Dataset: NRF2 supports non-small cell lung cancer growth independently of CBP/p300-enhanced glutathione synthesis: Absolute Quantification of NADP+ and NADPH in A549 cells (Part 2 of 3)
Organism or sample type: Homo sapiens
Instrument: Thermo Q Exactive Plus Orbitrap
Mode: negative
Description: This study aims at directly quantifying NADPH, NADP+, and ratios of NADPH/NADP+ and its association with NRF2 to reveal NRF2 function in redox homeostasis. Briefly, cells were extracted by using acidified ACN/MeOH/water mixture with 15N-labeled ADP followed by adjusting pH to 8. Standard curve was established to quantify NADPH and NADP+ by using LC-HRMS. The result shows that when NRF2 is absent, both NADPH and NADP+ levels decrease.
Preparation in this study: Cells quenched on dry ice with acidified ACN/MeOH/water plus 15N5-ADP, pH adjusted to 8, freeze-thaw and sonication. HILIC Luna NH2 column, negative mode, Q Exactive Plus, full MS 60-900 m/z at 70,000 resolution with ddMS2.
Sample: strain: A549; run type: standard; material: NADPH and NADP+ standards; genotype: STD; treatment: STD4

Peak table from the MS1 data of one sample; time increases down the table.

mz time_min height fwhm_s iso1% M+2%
172.951 5.13 8.8e4 8 - -
216.986 5.13 5.3e4 5 - -
132.982 5.14 4.5e5 22 - -
156.944 5.15 1.2e6 2 - -
274.881 5.15 5.2e4 9 - -
94.981 5.15 1.2e6 3 - -
61.988 5.16 1.0e6 6 - -
73.030 5.16 4.2e5 6 - -
76.970 5.16 3.3e5 3 - -
172.952 5.17 8.3e4 2 - -
250.361 5.17 2.7e4 1 - -
175.043 5.17 1.0e6 7 - -
143.021 5.17 3.4e5 5 - -
141.012 5.17 3.0e5 8 - -
172.965 5.17 7.3e4 7 - -
172.951 5.18 8.4e4 7 - -
94.981 5.19 1.2e6 2 - -
132.982 5.19 4.1e5 3 - -
76.970 5.19 2.7e5 2 - -
217.023 5.19 4.9e4 52 - -
216.979 5.19 3.2e4 5 - -
172.966 5.25 7.3e4 8 - -
172.951 5.25 9.8e4 6 - -
156.944 5.26 1.1e6 4 - -
132.982 5.26 4.1e5 2 - -
94.981 5.27 1.2e6 2 - -
61.988 5.27 1.0e6 3 - -
141.028 5.28 5.2e4 24 - -
73.030 5.30 4.0e5 4 - -
225.004 5.30 1.3e5 6 14 -
68.996 5.30 1.2e5 46 - -
136.992 5.30 8.7e4 290 - -
172.965 5.30 7.4e4 8 - -
336.964 5.30 4.1e4 37 - -
216.979 5.30 2.8e4 9 - -
175.043 5.31 1.0e6 1 - -
232.913 5.31 2.8e4 3 - -
94.981 5.31 1.1e6 2 - -
141.012 5.31 3.1e5 14 - -
217.033 5.31 3.2e4 2 - -
156.944 5.32 1.2e6 2 - -
117.020 5.32 7.9e4 58 - -
132.982 5.34 4.4e5 5 - -
175.043 5.35 9.4e5 3 - -
540.002 5.35 2.7e4 3 - -
94.981 5.35 1.1e6 3 - -
76.970 5.35 3.3e5 4 - -
61.988 5.36 9.6e5 3 - -
232.937 5.36 3.0e4 15 - -
158.941 5.36 2.8e4 3 - -
360.977 5.36 1.4e5 383 14 -
141.012 5.37 3.1e5 15 - -
172.950 5.37 1.1e5 7 - -
172.951 5.37 9.6e4 11 - -
61.988 5.39 9.6e5 3 - -
154.942 5.40 1.3e5 7 - -
299.013 5.40 3.0e4 3 - -
141.013 5.41 2.6e5 4 - -
172.966 5.41 9.4e4 11 - -
94.981 5.43 1.1e6 3 - -
141.004 5.44 3.4e4 3 - -
216.974 5.44 3.0e4 12 - -
434.932 5.44 3.0e4 5 - -
175.962 5.44 2.6e4 8 - -
83.025 5.44 2.0e5 49 - -
141.030 5.44 3.8e4 9 - -
217.026 5.44 3.2e4 16 - -
175.043 5.45 1.0e6 4 - -
73.030 5.45 4.1e5 6 - -
172.966 5.46 7.0e4 3 - -
414.876 5.46 3.9e4 9 - -
250.361 5.46 2.7e4 10 - -
156.944 5.47 1.2e6 4 - -
94.981 5.47 1.2e6 6 - -
76.970 5.47 3.3e5 1 - -
154.941 5.47 1.3e5 12 - -
141.012 5.48 2.8e5 4 - -
173.961 5.48 3.4e4 10 - -
141.000 5.48 3.9e4 5 - -
216.970 5.48 2.8e4 3 - -
89.025 5.49 1.8e5 131 - -
156.944 5.50 1.2e6 7 - -
132.982 5.50 4.8e5 5 3 -
137.936 5.50 2.6e4 8 - -
99.007 5.50 2.3e5 10 - -
172.952 5.50 8.5e4 2 - -
232.913 5.52 2.8e4 5 - -
73.030 5.53 4.1e5 8 - -
299.013 5.53 3.4e4 3 - -
76.970 5.53 3.2e5 2 - -
141.012 5.54 2.8e5 10 - -
330.893 5.54 2.8e4 7 - -
216.983 5.56 4.7e4 3 - -
175.043 5.57 1.0e6 4 - -
76.970 5.57 3.2e5 2 - -
172.966 5.57 8.0e4 11 - -
217.028 5.57 3.2e4 6 - -
94.981 5.57 1.2e6 2 - -
61.988 5.57 1.0e6 6 - -
250.361 5.58 2.6e4 9 - -
